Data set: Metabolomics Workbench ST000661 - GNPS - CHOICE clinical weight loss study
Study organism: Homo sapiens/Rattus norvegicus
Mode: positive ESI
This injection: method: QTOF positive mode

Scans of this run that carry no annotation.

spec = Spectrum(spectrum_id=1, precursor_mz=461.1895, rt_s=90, productMz=[146.871, 232.983, 232.996, 250.987], intensity=[628, 10000, 2373, 1642])

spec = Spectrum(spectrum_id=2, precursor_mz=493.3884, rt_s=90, productMz=[405.376, 411.137, 411.369, 433.176, 433.199, 433.360, 433.382, 439.369, 457.360, 457.378, 475.374, 493.382], intensity=[1277, 257, 257, 792, 528, 528, 792, 2126, 814, 542, 1936, 10000])

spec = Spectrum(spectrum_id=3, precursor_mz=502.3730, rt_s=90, productMz=[85.101, 89.062, 89.070, 121.063, 131.072, 133.087, 146.875, 148.888, 165.092, 177.114, 209.114, 231.177, 232.981, 247.207, 291.233, 313.271, 319.283, 335.237, 359.204, 361.273, 443.274, 443.299, 461.192, 479.203, 484.281, 485.350, 500.804, 502.369], intensity=[124, 159, 147, 105, 99, 567, 157, 325, 189, 231, 260, 105, 903, 545, 448, 622, 294, 95, 1659, 588, 1175, 182, 3030, 114, 553, 3823, 271, 10000])

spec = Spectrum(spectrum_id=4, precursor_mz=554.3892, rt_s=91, productMz=[184.073, 494.803, 496.339, 501.395, 554.393], intensity=[5078, 225, 10000, 340, 1544])

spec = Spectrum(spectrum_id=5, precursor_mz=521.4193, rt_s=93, productMz=[86.096, 104.108, 105.111, 125.002, 184.073, 184.093, 185.076, 195.038, 232.982, 258.109, 338.278, 343.259, 375.365, 387.328, 391.352, 405.375, 461.191, 461.214, 461.244, 462.253, 467.384, 485.404, 485.439, 503.337, 503.412, 519.695, 519.780, 521.418], intensity=[290, 1859, 462, 713, 7849, 343, 2356, 479, 955, 561, 730, 446, 420, 379, 928, 363, 3164, 310, 465, 2212, 546, 901, 398, 3104, 2807, 411, 494, 10000])

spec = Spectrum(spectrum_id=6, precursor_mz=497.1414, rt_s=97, productMz=[104.108, 125.000, 184.073, 185.076, 258.112, 313.276, 314.279, 478.327, 479.331, 494.756, 494.785], intensity=[1014, 725, 10000, 1673, 378, 1050, 675, 3620, 3146, 286, 262])

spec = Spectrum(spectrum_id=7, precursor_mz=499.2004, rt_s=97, productMz=[86.100, 87.102, 104.110, 105.111, 184.073, 185.078, 186.074, 186.100, 187.080, 250.989, 316.287, 457.154, 481.332, 481.353, 499.200], intensity=[332, 200, 548, 110, 2403, 1656, 1172, 439, 1224, 1701, 573, 2220, 393, 707, 10000])

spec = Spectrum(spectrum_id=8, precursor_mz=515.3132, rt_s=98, productMz=[86.098, 104.108, 125.002, 136.931, 162.947, 184.073, 192.959, 236.986, 240.104, 260.927, 286.938, 295.200, 313.273, 316.953, 419.189, 419.251, 431.189, 433.196, 449.195, 455.153, 475.224, 476.769, 478.261, 478.330, 485.778, 496.340, 513.682, 515.313], intensity=[121, 1224, 82, 112, 316, 232, 86, 174, 152, 81, 76, 130, 455, 218, 188, 127, 576, 64, 117, 76, 92, 107, 350, 1586, 701, 89, 120, 10000])

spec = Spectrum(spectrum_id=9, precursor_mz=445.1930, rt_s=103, productMz=[57.073, 116.975, 147.021, 147.120, 177.069, 187.036, 195.039, 215.145, 223.052, 241.065, 243.174, 251.092, 251.137, 257.032, 267.111, 271.208, 279.114, 297.123, 333.069, 335.179, 372.059, 389.128, 427.012, 427.041, 427.328, 428.132, 445.190], intensity=[164, 99, 290, 304, 227, 156, 175, 401, 1276, 424, 178, 144, 181, 237, 223, 1069, 1237, 491, 998, 355, 220, 3372, 565, 330, 141, 354, 10000])

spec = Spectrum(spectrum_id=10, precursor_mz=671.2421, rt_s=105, productMz=[116.969, 195.036, 671.245], intensity=[1039, 10000, 4709])

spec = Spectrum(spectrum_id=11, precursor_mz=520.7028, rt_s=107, productMz=[104.107, 125.000, 184.074, 337.272, 461.261, 484.382, 502.320, 502.358, 502.391], intensity=[2415, 353, 10000, 1159, 4066, 695, 5658, 2829, 2121])

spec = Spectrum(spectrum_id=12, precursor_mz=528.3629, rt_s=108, productMz=[86.098, 104.106, 161.020, 289.273, 339.283, 345.300, 425.258, 425.271, 427.025, 443.317, 451.285, 469.293, 469.338, 478.325, 487.306, 504.337, 528.363], intensity=[153, 708, 359, 181, 819, 241, 365, 340, 219, 223, 200, 4802, 204, 155, 390, 212, 10000])

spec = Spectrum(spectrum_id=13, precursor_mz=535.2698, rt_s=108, productMz=[59.065, 104.109, 162.943, 195.035, 435.157, 475.213, 504.331, 535.270], intensity=[3408, 580, 161, 617, 264, 688, 425, 10000])

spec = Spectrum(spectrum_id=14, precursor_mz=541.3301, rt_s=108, productMz=[104.108, 162.947, 184.074, 185.075, 192.960, 236.983, 240.099, 321.220, 339.287, 445.194, 445.280, 457.200, 457.221, 500.189, 500.209, 504.289, 504.348, 511.786, 511.808, 541.331], intensity=[1315, 519, 619, 207, 211, 58, 530, 783, 105, 80, 80, 771, 163, 170, 85, 427, 2791, 430, 172, 10000])

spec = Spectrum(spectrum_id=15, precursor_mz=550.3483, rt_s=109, productMz=[59.065, 125.001, 183.044, 184.073, 229.004, 379.110, 435.167, 436.165, 485.263, 491.225, 491.249, 491.289, 494.223, 550.350], intensity=[1110, 294, 534, 7339, 458, 228, 1145, 183, 258, 773, 259, 389, 390, 10000])

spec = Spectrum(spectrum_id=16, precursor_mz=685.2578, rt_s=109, productMz=[116.969, 195.036, 435.178, 491.242, 491.380, 629.201, 685.261], intensity=[891, 10000, 1003, 517, 646, 219, 4609])

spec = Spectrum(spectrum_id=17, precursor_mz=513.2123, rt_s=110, productMz=[184.076, 187.011, 232.982, 250.986, 319.202, 393.178, 457.152, 513.216], intensity=[510, 470, 802, 1095, 293, 446, 10000, 5664])

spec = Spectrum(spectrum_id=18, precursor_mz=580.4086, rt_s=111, productMz=[104.108, 184.074, 504.345, 522.356, 580.406], intensity=[299, 1389, 640, 10000, 1082])

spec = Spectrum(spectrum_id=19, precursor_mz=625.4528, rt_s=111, productMz=[60.083, 104.108, 184.074, 185.077, 195.037, 237.082, 344.197, 431.321, 477.256, 487.181, 528.325, 543.232, 565.272, 565.292, 625.456], intensity=[77, 1351, 530, 58, 77, 102, 239, 138, 157, 73, 127, 52, 131, 53, 10000])

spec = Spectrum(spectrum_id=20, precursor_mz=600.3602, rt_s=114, productMz=[125.002, 184.074, 219.173, 262.047, 319.194, 319.221, 320.200, 320.222, 320.242, 338.204, 497.195, 527.298, 539.203, 544.336, 600.365], intensity=[181, 3020, 240, 109, 5425, 229, 3813, 193, 145, 174, 271, 279, 689, 661, 10000])

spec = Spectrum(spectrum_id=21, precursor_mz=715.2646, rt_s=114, productMz=[116.969, 195.036, 198.120, 259.016, 434.029, 465.170, 521.237, 522.355, 523.355, 611.196, 715.272], intensity=[1343, 10000, 250, 214, 277, 263, 911, 405, 203, 219, 7588])

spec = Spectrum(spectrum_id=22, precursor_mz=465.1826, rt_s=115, productMz=[113.003, 117.015, 147.021, 147.026, 165.032, 175.015, 179.042, 195.036, 213.053, 223.054, 259.010, 259.020, 313.129, 331.125, 331.149, 377.081, 409.117, 433.143, 433.163, 465.181], intensity=[896, 152, 341, 227, 842, 991, 439, 1149, 3760, 280, 1550, 2133, 497, 170, 682, 1729, 2463, 1462, 975, 10000])

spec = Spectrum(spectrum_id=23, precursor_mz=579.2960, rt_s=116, productMz=[59.065, 162.943, 163.016, 217.017, 259.010, 279.113, 297.039, 337.199, 355.219, 391.005, 409.112, 411.057, 436.170, 465.179, 467.036, 519.224, 519.256, 523.101, 523.236, 577.458, 579.297], intensity=[1193, 96, 175, 110, 181, 355, 129, 92, 740, 148, 152, 152, 157, 623, 54, 57, 329, 314, 172, 180, 10000])

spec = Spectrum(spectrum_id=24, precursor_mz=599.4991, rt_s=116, productMz=[59.063, 104.109, 219.181, 319.195, 337.210, 470.231, 526.294], intensity=[278, 201, 214, 10000, 730, 293, 426])

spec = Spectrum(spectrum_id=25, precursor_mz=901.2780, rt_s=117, productMz=[217.017, 427.012, 457.142, 513.203, 532.340, 570.352, 603.022, 621.042, 651.184, 707.209, 707.240, 707.263, 901.282], intensity=[383, 3042, 1512, 490, 400, 310, 3704, 10000, 221, 230, 230, 1766, 2383])

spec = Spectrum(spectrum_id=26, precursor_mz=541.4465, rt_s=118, productMz=[97.104, 104.108, 163.111, 184.073, 219.173, 225.184, 239.009, 245.225, 281.245, 312.129, 393.166, 395.387, 469.399, 473.267, 481.166, 482.360, 483.363, 483.390, 488.432, 505.419, 505.448, 506.431, 508.345, 509.344, 523.433, 524.337, 524.444, 541.440], intensity=[618, 853, 801, 1087, 3094, 470, 969, 491, 1051, 554, 1657, 831, 604, 2538, 496, 1377, 4517, 766, 1155, 5636, 391, 3057, 1178, 943, 10000, 4865, 957, 6522])

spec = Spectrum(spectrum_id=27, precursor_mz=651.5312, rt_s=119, productMz=[59.064, 104.108, 184.075, 185.073, 195.032, 219.174, 277.238, 457.157, 475.265, 502.761, 539.202, 595.220, 595.263, 633.447, 649.355, 651.528], intensity=[1161, 478, 1386, 1043, 684, 1135, 106, 137, 557, 143, 3138, 468, 4494, 482, 488, 10000])

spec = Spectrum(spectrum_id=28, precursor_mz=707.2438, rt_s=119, productMz=[217.017, 427.014, 445.023, 455.706, 457.153, 497.262, 510.347, 512.359, 513.214, 513.363, 604.206, 707.247], intensity=[576, 2974, 551, 316, 10000, 236, 215, 275, 4224, 299, 351, 8447])

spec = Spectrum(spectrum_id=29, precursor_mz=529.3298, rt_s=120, productMz=[86.098, 104.109, 125.001, 162.949, 163.016, 166.064, 181.024, 184.074, 240.099, 309.205, 316.955, 327.292, 433.190, 433.227, 445.205, 445.241, 473.110, 473.122, 489.231, 492.347, 499.797, 527.652, 529.331], intensity=[358, 1559, 776, 404, 158, 373, 334, 3262, 591, 339, 343, 790, 401, 172, 523, 87, 120, 291, 183, 2400, 1157, 285, 10000])

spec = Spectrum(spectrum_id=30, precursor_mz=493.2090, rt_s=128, productMz=[215.141, 223.053, 243.176, 245.000, 271.205, 279.115, 321.030, 335.177, 377.092, 433.155, 493.216], intensity=[531, 1017, 213, 219, 804, 1271, 2233, 2168, 4526, 10000, 221])

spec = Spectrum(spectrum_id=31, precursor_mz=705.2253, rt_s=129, productMz=[217.017, 455.137, 509.586, 511.199, 705.227], intensity=[4346, 2316, 230, 8716, 10000])

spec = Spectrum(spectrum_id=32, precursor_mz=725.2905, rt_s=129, productMz=[116.968, 195.036, 237.083, 427.019, 511.209, 531.372, 667.202, 707.218, 725.293], intensity=[484, 3113, 10000, 273, 530, 1014, 227, 312, 6001])

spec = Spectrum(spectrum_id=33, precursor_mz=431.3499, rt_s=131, productMz=[116.968, 134.978, 152.992, 195.037, 237.083, 413.344, 431.353], intensity=[2622, 539, 202, 7847, 10000, 1997, 2380])

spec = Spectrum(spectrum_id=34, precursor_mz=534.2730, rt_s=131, productMz=[245.001, 321.027, 377.093, 433.155, 433.976, 534.271], intensity=[859, 950, 1853, 10000, 206, 5356])

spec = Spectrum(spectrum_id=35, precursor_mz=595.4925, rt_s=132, productMz=[121.102, 175.151, 185.118, 245.229, 263.236, 279.229, 280.242, 339.047, 375.362, 391.353, 401.196, 403.354, 405.380, 417.337, 435.346, 463.380, 475.267, 477.396, 513.453, 535.194, 535.305, 537.376, 541.470, 554.406, 559.473, 560.489, 577.485, 595.498], intensity=[479, 432, 876, 596, 1278, 1226, 364, 701, 474, 1160, 6235, 546, 1094, 444, 1013, 526, 948, 475, 1108, 997, 566, 378, 506, 384, 5078, 1158, 10000, 5410])

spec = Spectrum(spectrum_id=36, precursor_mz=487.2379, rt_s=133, productMz=[146.873, 148.887, 151.050, 217.015, 217.099, 232.983, 233.008, 235.111, 281.069, 324.905, 366.952, 427.013, 445.016, 487.236], intensity=[525, 419, 342, 253, 911, 2308, 220, 1481, 1049, 1611, 257, 10000, 921, 4824])

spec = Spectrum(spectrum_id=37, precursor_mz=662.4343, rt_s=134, productMz=[125.000, 184.074, 487.273, 546.343, 561.130, 561.146, 590.437, 602.155, 602.178, 602.238, 602.288, 602.306, 621.359, 621.457, 621.489, 662.437], intensity=[277, 3638, 156, 166, 273, 126, 290, 87, 771, 76, 608, 271, 309, 88, 88, 10000])

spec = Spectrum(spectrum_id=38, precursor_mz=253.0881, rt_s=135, productMz=[59.064, 114.952, 116.968, 134.979, 152.988, 195.036, 253.090], intensity=[4307, 268, 8081, 787, 227, 10000, 898])

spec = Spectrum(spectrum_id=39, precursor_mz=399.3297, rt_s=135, productMz=[205.104, 279.216, 279.242, 280.220, 297.193, 297.211, 298.198, 298.224, 299.163, 317.161, 321.240, 339.250, 339.265, 357.282, 358.254, 381.316], intensity=[365, 10000, 213, 2101, 988, 988, 2419, 1320, 220, 1360, 457, 1877, 2815, 722, 1808, 1243])

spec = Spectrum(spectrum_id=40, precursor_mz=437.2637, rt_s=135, productMz=[217.012, 295.195, 313.208, 336.227, 355.212, 355.250, 377.197, 437.260], intensity=[205, 10000, 844, 413, 1385, 787, 1853, 471])

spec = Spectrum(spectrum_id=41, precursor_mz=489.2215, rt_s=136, productMz=[146.873, 147.022, 148.892, 232.983, 294.996, 295.012, 295.192, 321.037, 377.086, 377.108, 387.118, 429.022, 429.136, 433.161, 489.227], intensity=[613, 174, 522, 5156, 1052, 329, 317, 429, 412, 186, 283, 298, 496, 498, 10000])

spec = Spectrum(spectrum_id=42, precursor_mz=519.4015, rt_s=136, productMz=[146.982, 184.072, 249.151, 347.285, 460.236, 460.259, 465.369, 501.402, 519.402], intensity=[316, 354, 275, 324, 560, 1306, 751, 584, 10000])

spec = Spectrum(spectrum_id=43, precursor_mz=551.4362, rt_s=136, productMz=[232.979, 295.194, 313.206, 431.116, 473.219, 490.225, 491.232, 491.297, 493.216, 534.445, 551.441], intensity=[323, 10000, 1061, 440, 369, 469, 2450, 282, 471, 294, 6870])

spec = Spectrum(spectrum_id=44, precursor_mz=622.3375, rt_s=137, productMz=[104.108, 146.873, 162.947, 173.125, 184.073, 325.910, 427.014, 428.016, 446.022, 503.233, 506.280, 562.311, 562.336, 601.806, 604.030, 617.480, 622.338], intensity=[291, 173, 455, 375, 822, 386, 1621, 864, 452, 640, 2086, 845, 507, 350, 1665, 797, 10000])

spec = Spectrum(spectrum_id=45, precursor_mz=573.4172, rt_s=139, productMz=[116.965, 195.035, 379.267, 453.188, 469.330, 471.208, 513.227, 513.250, 513.327, 514.300, 537.440, 555.443, 555.480, 573.413], intensity=[119, 1770, 570, 3132, 159, 159, 249, 249, 663, 166, 170, 1429, 172, 10000])

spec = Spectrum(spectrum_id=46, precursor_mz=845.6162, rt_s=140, productMz=[104.108, 184.077, 470.301, 651.332, 651.444, 651.468, 783.390, 785.379, 785.415, 785.442, 787.458, 845.616], intensity=[51, 392, 325, 637, 2122, 255, 839, 700, 1190, 700, 421, 10000])

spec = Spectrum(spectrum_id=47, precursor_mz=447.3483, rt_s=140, productMz=[59.062, 59.071, 116.967, 195.037, 211.116, 217.022, 237.086, 253.090, 253.115, 341.251, 389.071, 401.333, 429.334, 447.352], intensity=[1578, 263, 864, 10000, 746, 756, 1054, 5581, 1089, 316, 2700, 1372, 591, 6152])

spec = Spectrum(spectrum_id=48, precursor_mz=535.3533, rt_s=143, productMz=[86.100, 104.108, 125.006, 163.012, 195.037, 195.049, 223.066, 240.100, 244.947, 256.970, 356.199, 385.077, 431.256, 431.318, 434.157, 453.185, 487.263, 487.288, 490.311, 494.164, 496.816, 506.360, 507.389, 508.319, 524.366, 524.384, 526.349, 535.357], intensity=[114, 846, 182, 538, 228, 171, 365, 253, 425, 196, 539, 160, 254, 85, 340, 87, 600, 360, 2046, 91, 182, 2019, 367, 276, 1089, 654, 281, 10000])

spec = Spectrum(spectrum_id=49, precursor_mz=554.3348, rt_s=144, productMz=[73.054, 104.108, 162.947, 184.078, 203.008, 207.029, 262.082, 267.002, 341.302, 371.101, 402.040, 412.198, 502.779, 513.306, 537.183, 554.334], intensity=[380, 1613, 95, 503, 704, 107, 200, 121, 547, 714, 297, 602, 332, 671, 343, 10000])

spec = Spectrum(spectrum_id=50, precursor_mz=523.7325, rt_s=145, productMz=[104.110, 125.000, 166.060, 184.073, 258.112, 341.298, 359.296, 459.418, 469.401, 487.415, 505.405, 505.426, 506.361], intensity=[1192, 865, 311, 10000, 207, 1279, 641, 207, 908, 1351, 760, 3062, 5728])

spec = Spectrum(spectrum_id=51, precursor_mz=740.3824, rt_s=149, productMz=[487.279, 546.352, 740.380], intensity=[1980, 10000, 1460])
